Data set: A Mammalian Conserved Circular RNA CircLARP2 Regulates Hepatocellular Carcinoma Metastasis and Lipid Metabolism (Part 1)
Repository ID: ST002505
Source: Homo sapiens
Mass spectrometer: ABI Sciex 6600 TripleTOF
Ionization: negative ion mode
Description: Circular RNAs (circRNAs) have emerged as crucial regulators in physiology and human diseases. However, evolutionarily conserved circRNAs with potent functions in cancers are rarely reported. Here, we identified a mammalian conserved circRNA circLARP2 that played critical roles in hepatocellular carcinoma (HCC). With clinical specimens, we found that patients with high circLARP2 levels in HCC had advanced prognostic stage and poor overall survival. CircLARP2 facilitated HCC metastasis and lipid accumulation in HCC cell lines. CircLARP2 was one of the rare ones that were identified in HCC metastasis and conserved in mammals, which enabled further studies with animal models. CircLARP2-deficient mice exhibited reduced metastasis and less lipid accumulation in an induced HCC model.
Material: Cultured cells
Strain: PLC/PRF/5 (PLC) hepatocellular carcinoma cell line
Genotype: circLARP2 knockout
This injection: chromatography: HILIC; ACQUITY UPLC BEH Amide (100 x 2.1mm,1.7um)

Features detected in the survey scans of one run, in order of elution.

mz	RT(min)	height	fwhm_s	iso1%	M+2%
658.3917	2.94	1.1e5	10	-	-
322.9151	2.94	1.1e5	29	-	-
232.9448	2.94	9.9e4	15	-	-
660.8271	2.94	9.8e4	14	-	-
452.8633	2.94	9.7e4	8	-	-
446.9072	2.96	1.2e6	15	11	-
372.9026	2.96	1.0e6	15	10	-
203.0602	2.96	8.7e5	13	-	-
514.8947	2.96	7.2e5	13	-	-
576.8655	2.96	4.9e5	13	-	-
294.9542	2.96	3.9e5	14	-	-
258.9169	2.96	3.4e5	14	-	-
248.9005	2.96	3.1e5	12	-	-
482.8787	2.96	2.8e5	30	-	-
462.8807	2.96	2.4e5	18	-	-
419.2408	2.96	2.2e5	10	-	-
618.8538	2.96	2.0e5	18	-	-
502.8610	2.96	2.0e5	15	-	-
254.9268	2.96	2.0e5	17	-	-
264.9352	2.96	1.9e5	15	-	-
638.8358	2.96	1.8e5	18	-	-
534.3220	2.96	1.6e5	5	-	-
372.2589	2.96	1.5e5	10	-	-
598.8567	2.96	1.5e5	11	-	-
328.9048	2.96	1.5e5	13	-	-
666.8446	2.96	1.4e5	6	-	-
360.9146	2.96	1.4e5	10	-	-
226.9278	2.96	1.2e5	11	-	-
322.8876	2.96	1.2e5	12	81	-
346.9033	2.96	1.1e5	16	-	-
322.9053	2.96	1.1e5	25	-	-
430.9294	2.96	1.1e5	17	-	-
317.9521	2.96	1.0e5	18	-	-
246.9370	2.96	9.8e4	14	-	-
474.1938	2.98	6.5e5	9	30	-
255.2336	2.98	6.3e5	7	23	-
311.1696	2.98	3.6e5	12	24	-
445.2401	2.98	3.3e5	10	29	-
403.2654	2.98	3.0e5	7	27	-
456.8634	2.98	2.5e5	10	-	-
520.9116	2.98	2.5e5	15	-	-
217.1124	2.98	2.4e5	12	-	-
542.1816	2.98	2.3e5	7	-	-
254.9178	2.98	2.3e5	17	-	-
396.8925	2.98	1.3e5	16	-	-
774.8106	2.98	1.2e5	8	-	-
706.8241	2.98	1.2e5	20	-	-
260.9170	2.98	1.2e5	15	-	-
288.9537	2.98	1.1e5	14	-	-
282.9369	2.98	1.1e5	33	-	-
686.8407	2.98	1.1e5	23	-	-
343.9959	2.98	1.0e5	14	-	-
680.8246	2.98	1.0e5	13	-	-
384.8864	2.98	9.5e4	27	-	-
321.2057	3.00	1.1e6	6	21	-
667.5352	3.00	7.5e5	6	37	12
401.2919	3.00	5.4e5	7	28	-
451.1642	3.00	4.5e5	6	-	-
519.1517	3.00	4.2e5	6	-	-
389.1935	3.00	3.1e5	7	25	-
457.1813	3.00	2.4e5	6	-	-
262.9380	3.00	1.6e5	17	-	-
649.1096	3.00	1.5e5	7	-	-
525.1688	3.00	1.4e5	7	-	-
581.1223	3.00	1.4e5	7	-	-
311.2027	3.00	1.4e5	15	-	-
221.1550	3.00	1.2e5	13	-	-
435.2894	3.01	1.2e6	15	28	-
383.1764	3.01	8.6e5	7	23	-
587.1396	3.01	2.4e5	7	-	-
583.4964	3.01	2.1e5	5	44	-
513.1345	3.01	2.1e5	6	-	-
478.3921	3.01	1.8e5	9	35	-
444.3167	3.01	1.8e5	9	34	-
666.5386	3.01	1.7e5	5	-	-
655.1273	3.01	1.5e5	6	-	-
735.5227	3.01	1.5e5	6	57	-
301.2182	3.01	1.3e5	6	-	-
419.3034	3.01	1.3e5	7	-	-
717.0971	3.01	1.1e5	7	-	-
604.1524	3.01	1.0e5	7	-	-
712.4602	3.01	1.0e5	4	-	-
367.1986	3.01	1.0e5	5	-	-
299.2238	3.01	9.9e4	5	-	-
399.1485	3.01	9.7e4	6	-	-
433.1921	3.03	4.8e5	8	25	17
439.2091	3.03	1.5e5	8	-	-
620.3569	3.03	1.4e5	10	-	-
620.3953	3.03	1.3e5	13	-	-
286.9707	3.03	1.1e5	54	-	-
637.1558	3.03	1.1e5	6	-	-
532.3426	3.03	9.8e4	8	-	-
552.3690	3.05	1.0e6	11	31	5
371.2216	3.05	5.6e5	6	29	-
492.3476	3.05	3.8e5	10	29	-
501.1801	3.05	2.1e5	6	24	-
391.2635	3.05	1.9e5	18	-	-
503.2774	3.05	1.7e5	14	-	-
392.2668	3.05	1.7e5	6	-	-
352.9208	3.05	1.5e5	18	-	-
507.1969	3.05	1.2e5	8	-	-
569.1672	3.07	1.5e5	8	-	-
399.2700	3.17	4.2e5	12	28	-
467.2582	3.17	1.3e5	10	25	-
410.2360	3.21	1.0e5	14	-	-
342.2485	3.23	1.3e5	12	25	-
554.3850	3.23	1.2e5	11	30	-
329.2500	3.23	1.1e5	7	37	-
433.3185	3.30	3.2e5	11	29	-
409.1923	3.30	1.1e5	8	-	-
437.3062	3.30	1.0e5	14	-	-
532.3412	3.30	1.0e5	11	36	-
522.2753	3.30	1.0e5	10	-	-
443.2965	3.30	9.8e4	8	-	-
423.2899	3.30	9.6e4	10	-	-
532.3042	3.32	5.8e5	10	28	5
279.2339	3.32	1.5e5	8	18	-
425.2862	3.32	1.4e5	12	22	-
662.2627	3.32	1.3e5	10	40	-
600.2922	3.33	2.2e5	11	33	-
594.2747	3.33	1.6e5	11	29	-
668.2802	3.33	1.4e5	11	38	-
490.3324	3.46	1.0e5	11	-	-
340.2871	3.48	5.2e5	9	25	-
408.2748	3.48	1.2e5	9	28	-
377.2744	3.65	1.6e5	13	18	-
386.2749	3.67	4.1e5	10	28	-
454.2629	3.67	1.0e5	11	35	-
368.3183	3.76	1.1e5	10	32	-
601.2814	3.78	2.8e5	10	38	-
595.2646	3.78	2.3e5	11	36	-
550.2844	3.78	1.6e5	10	34	-
523.2651	3.78	1.6e5	9	32	27
533.2937	3.80	1.1e6	10	28	6
372.3132	3.80	2.2e5	9	27	-
731.2403	3.80	1.4e5	11	45	-
669.2694	3.80	1.4e5	11	42	-
663.2526	3.82	1.6e5	11	42	-
362.2846	3.82	1.3e5	9	-	-
737.2563	3.82	9.6e4	9	-	-
349.2528	3.85	2.7e5	9	19	35
359.2816	3.85	2.4e5	7	23	-
413.2857	3.87	5.2e5	12	25	-
635.5457	3.87	2.0e5	7	29	-
481.2737	3.89	1.6e5	11	32	-
462.3279	3.89	1.4e5	11	36	-
379.2979	3.89	9.7e4	11	-	-
356.2644	3.90	1.2e5	14	-	-
365.2534	3.96	1.5e5	9	27	-
403.2656	3.99	1.8e5	9	29	-
596.3959	3.99	1.5e5	12	37	-
572.8551	4.01	9.7e4	77	-	-
375.2685	4.03	1.3e5	11	32	35
385.2974	4.03	1.2e5	12	26	-
622.4114	4.05	1.1e5	19	-	-
478.3325	4.05	1.1e5	11	35	-
647.3767	4.07	1.2e5	9	44	-
305.2498	4.10	1.1e5	9	-	-
451.3116	4.14	1.5e5	9	34	-
488.8963	4.15	1.7e5	75	-	-
294.8863	4.15	1.5e5	76	-	-
504.8674	4.15	1.3e5	73	-	-
556.8838	4.15	1.3e5	55	-	-
498.8504	4.15	1.1e5	119	-	-
566.8383	4.17	1.1e5	23	-	-
393.2789	4.28	7.9e5	7	22	32
403.3076	4.28	2.1e5	9	33	-
589.1549	4.28	2.1e5	11	30	-
583.1382	4.28	1.4e5	12	21	-
385.1920	4.30	8.9e5	9	22	-
323.2214	4.30	6.5e5	9	16	-
355.1594	4.30	4.6e5	10	20	-
533.4567	4.30	3.9e5	6	34	-
453.1799	4.30	3.6e5	10	25	-
595.4272	4.30	3.3e5	6	40	-
391.2091	4.30	3.0e5	9	22	-
601.4446	4.30	2.6e5	6	37	-
459.1971	4.30	1.9e5	9	27	-
669.4319	4.30	1.7e5	9	39	-
301.2393	4.30	1.7e5	8	20	-
446.1622	4.30	1.6e5	10	27	-
873.6505	4.30	1.6e5	6	53	-
805.6625	4.30	1.5e5	5	59	-
941.6377	4.30	1.5e5	8	59	40
811.6803	4.30	1.3e5	6	72	-
293.1767	4.30	1.3e5	10	-	-
527.1841	4.30	1.3e5	11	28	-
737.4200	4.30	1.3e5	9	35	-
613.5433	4.30	1.2e5	5	34	-
657.1429	4.30	1.2e5	12	-	-
417.2088	4.30	1.2e5	10	-	-
725.3865	4.30	1.1e5	9	37	-
340.2120	4.30	1.1e5	8	-	-
1009.6264	4.30	1.0e5	9	61	-
717.3795	4.30	1.0e5	9	35	-
521.1671	4.32	3.7e5	10	22	-
231.9320	4.32	3.3e5	9	16	-
649.3916	4.32	3.1e5	10	42	10
663.4152	4.32	3.0e5	9	44	10
731.4030	4.32	2.4e5	8	45	-
515.1501	4.32	2.3e5	12	21	19
799.3904	4.32	1.8e5	10	44	-
375.1632	4.32	1.3e5	9	-	-
879.6680	4.32	1.3e5	6	64	-
313.1925	4.32	1.2e5	10	-	-
651.1257	4.33	1.1e5	13	-	-
793.3741	4.33	1.0e5	10	58	-
446.3325	4.37	1.1e5	11	-	-
472.3484	4.42	1.1e5	12	-	-
381.1749	4.50	1.9e5	11	-	-
675.4072	4.50	1.3e5	10	43	-
647.4592	4.51	2.7e5	7	39	-
721.4640	4.51	2.3e5	8	34	-
401.1789	4.51	1.6e5	8	-	-
683.1585	4.51	1.6e5	13	40	-
621.1875	4.51	1.2e5	9	-	-
472.1781	4.51	9.5e4	12	-	-
1019.6835	4.51	9.5e4	6	60	-
479.1954	4.53	6.9e5	8	22	-
417.2247	4.53	5.8e5	8	23	-
547.1830	4.53	5.3e5	11	28	-
585.4883	4.53	4.2e5	7	42	-
485.2125	4.53	4.2e5	8	23	-
639.5591	4.53	3.2e5	7	51	-
653.4760	4.53	3.1e5	7	37	-
723.5977	4.53	2.9e5	7	58	13
715.4469	4.53	2.7e5	7	55	-
783.4345	4.53	2.6e5	7	42	13
327.2552	4.53	2.3e5	8	18	-
553.1998	4.53	2.2e5	11	34	-
339.2094	4.53	2.0e5	9	-	-
395.2300	4.53	1.7e5	10	-	-
473.2713	4.53	1.6e5	10	30	-
789.4515	4.53	1.4e5	7	46	-
283.2651	4.53	1.2e5	8	-	-
366.2273	4.53	1.2e5	9	-	-
403.3076	4.55	1.2e6	10	26	4
615.1707	4.55	3.7e5	11	31	-
541.1662	4.55	3.3e5	8	28	-
502.2247	4.55	2.1e5	11	32	-
851.4221	4.55	1.9e5	8	-	-
609.1538	4.55	1.9e5	11	33	19
751.1466	4.55	1.2e5	13	-	-
745.1290	4.55	1.1e5	12	26	-
463.2181	4.55	1.1e5	7	33	-
677.1414	4.57	1.9e5	11	-	-
420.2979	4.57	1.2e5	12	30	-
580.4004	4.58	1.4e5	13	51	-
427.3012	4.75	1.5e5	12	-	-
566.8382	4.89	9.7e4	97	-	-
628.3232	5.00	1.4e5	14	33	-
622.3061	5.00	1.1e5	13	45	-
560.3354	5.01	3.9e5	11	33	-
696.3112	5.03	1.2e5	10	26	-
690.2938	5.05	9.6e4	13	34	-
459.3289	5.11	9.7e4	11	-	-
459.3289	5.46	2.8e5	9	27	-
498.8503	5.73	1.0e5	98	-	-
459.3288	5.77	1.9e5	9	29	-
624.4263	5.89	1.2e5	13	36	-
650.4427	5.95	3.2e5	14	37	-
427.2175	5.96	1.2e5	12	-	-
479.2257	5.96	1.0e5	10	36	48
443.2489	5.98	1.2e6	12	36	10
489.2549	5.98	2.0e5	11	44	-
359.1549	6.00	1.8e5	10	30	-
572.8553	6.02	1.1e5	102	-	-
368.8908	6.05	2.1e5	192	-	-
506.3631	6.05	1.9e5	12	27	-
583.3790	6.09	5.9e5	10	35	32
640.8430	6.11	1.0e5	60	-	-
1368.7684	6.12	1.1e5	9	86	-
306.9200	6.14	2.5e5	274	-	-
232.9152	6.14	1.9e5	275	-	-
436.8790	6.14	1.7e5	106	-	-
300.9031	6.16	2.6e5	191	-	-
638.8364	6.16	1.2e5	11	-	-
350.9248	6.16	1.1e5	37	-	-
288.9539	6.16	9.9e4	43	-	-
420.9082	6.18	2.4e5	103	-	-
644.8531	6.18	2.2e5	36	-	-
352.9206	6.18	2.0e5	18	-	-
225.8976	6.18	1.7e5	10	-	-
624.8711	6.18	1.3e5	68	-	-
372.9026	6.20	6.8e5	11	7	-
576.8653	6.20	3.7e5	19	-	-
284.9326	6.20	1.4e5	10	-	-
346.9033	6.20	1.2e5	9	-	-
676.4583	6.20	1.1e5	11	-	-
1326.7571	6.21	7.1e5	9	60	29
288.9374	6.21	6.3e5	12	16	-
582.8823	6.21	3.9e5	14	-	-
278.9156	6.21	3.8e5	9	-	-
520.9118	6.21	3.4e5	21	-	-
293.1765	6.21	2.8e5	14	27	-
414.8911	6.21	2.4e5	72	-	-
254.9179	6.21	2.4e5	16	-	-
371.9021	6.21	2.4e5	9	-	-
217.1124	6.21	2.2e5	11	-	-
550.8664	6.21	2.1e5	47	-	-
556.8837	6.21	1.9e5	65	-	-
258.9170	6.21	1.8e5	11	-	-
712.8412	6.21	1.7e5	15	-	-
400.9100	6.21	1.7e5	14	-	-
262.9379	6.21	1.7e5	13	-	-
618.8539	6.21	1.6e5	68	-	-
718.8583	6.21	1.4e5	10	-	-
570.8483	6.21	1.4e5	24	-	-
305.9183	6.21	1.4e5	11	-	-
530.8685	6.21	1.4e5	10	-	-
484.8848	6.21	1.4e5	9	-	-
322.9052	6.21	1.3e5	16	-	-
297.1537	6.21	1.1e5	13	-	-
210.9498	6.21	1.1e5	7	-	-
220.1471	6.21	1.1e5	15	-	-
536.8860	6.21	1.1e5	13	-	-
1394.7427	6.21	1.1e5	7	-	-
433.8732	6.21	1.0e5	13	-	-
446.9071	6.23	1.1e6	11	-	-
384.9365	6.23	9.6e5	14	8	-
265.1486	6.23	9.3e5	13	-	-
514.8947	6.23	7.5e5	13	-	-
203.0602	6.23	7.3e5	12	8	-
440.8900	6.23	7.1e5	11	11	-
256.9557	6.23	6.0e5	10	-	-
226.9664	6.23	5.9e5	11	-	-
452.9244	6.23	5.4e5	25	-	-
508.8776	6.23	5.2e5	10	9	-
230.9562	6.23	4.8e5	11	-	-
336.3283	6.23	3.6e5	8	20	-
325.1854	6.23	3.3e5	14	31	-
933.4928	6.23	3.2e5	12	71	23
326.9051	6.23	3.1e5	12	-	-
249.9786	6.23	2.7e5	11	-	-
362.9420	6.23	2.6e5	15	20	-
254.9267	6.23	2.5e5	14	-	-
332.9229	6.23	2.2e5	23	-	-
650.8704	6.23	2.2e5	11	-	-
356.9246	6.23	2.0e5	12	-	-
588.8992	6.23	1.9e5	11	-	-
285.9093	6.23	1.8e5	9	-	-
439.8896	6.23	1.8e5	10	-	-
434.8729	6.23	1.8e5	10	-	-
239.9035	6.23	1.8e5	9	-	-
766.5258	6.23	1.7e5	9	-	-
424.9128	6.23	1.6e5	27	-	-
255.2335	6.23	1.6e5	9	-	-
377.2741	6.23	1.5e5	12	-	-
401.0790	6.23	1.5e5	17	-	-
328.9046	6.23	1.4e5	9	-	-
233.9310	6.23	1.3e5	8	-	-
598.8567	6.23	1.3e5	10	-	-
396.8923	6.23	1.3e5	9	-	-
308.9077	6.23	1.3e5	10	-	-
686.8414	6.23	1.2e5	29	-	-
492.9003	6.23	1.2e5	18	-	-
336.9429	6.23	1.2e5	16	-	-
224.9387	6.23	1.2e5	6	-	-
456.8636	6.23	1.2e5	9	-	-
416.8966	6.23	1.2e5	14	-	-
226.9278	6.23	1.1e5	12	-	-
323.2213	6.23	1.1e5	6	-	-
666.8458	6.23	1.1e5	15	-	-
280.9391	6.23	1.0e5	11	-	-
502.8610	6.23	1.0e5	11	-	-
311.1696	6.25	3.8e5	12	20	-
294.9541	6.25	3.8e5	12	14	-
218.9825	6.25	3.1e5	33	-	-
339.2010	6.25	3.0e5	11	30	-
482.8790	6.25	2.3e5	103	-	-
264.9351	6.25	2.1e5	14	-	-
204.9568	6.25	2.0e5	15	-	-
488.8962	6.25	2.0e5	104	-	-
365.8854	6.25	1.9e5	8	-	-
303.9144	6.25	1.4e5	10	-	-
536.3738	6.25	1.4e5	9	-	-
562.3892	6.25	1.3e5	10	-	-
379.9229	6.25	1.2e5	15	-	-
468.8983	6.25	1.1e5	28	-	-
398.9133	6.25	1.1e5	16	-	-
552.8718	6.25	1.1e5	20	-	-
430.9294	6.25	1.0e5	27	-	-
322.9151	6.25	1.0e5	15	-	-
226.9183	6.25	1.0e5	14	-	-
351.0135	6.25	9.6e4	23	-	-
372.3049	6.27	9.4e5	11	24	36
623.2030	6.27	2.6e5	4	-	-
685.1738	6.27	2.6e5	5	26	-
397.2456	6.27	2.5e5	8	-	-
1001.4803	6.27	1.9e5	11	43	-
677.4226	6.27	1.7e5	6	-	-
759.4933	6.27	1.5e5	6	44	-
631.4839	6.27	1.4e5	9	43	-
311.2026	6.27	1.3e5	12	-	-
221.1549	6.27	9.7e4	15	-	-
290.9347	6.27	9.6e4	9	-	-
419.2404	6.29	9.8e5	7	25	-
481.2111	6.29	8.7e5	7	25	-
549.1986	6.29	8.1e5	7	-	-
487.2281	6.29	6.6e5	5	-	-
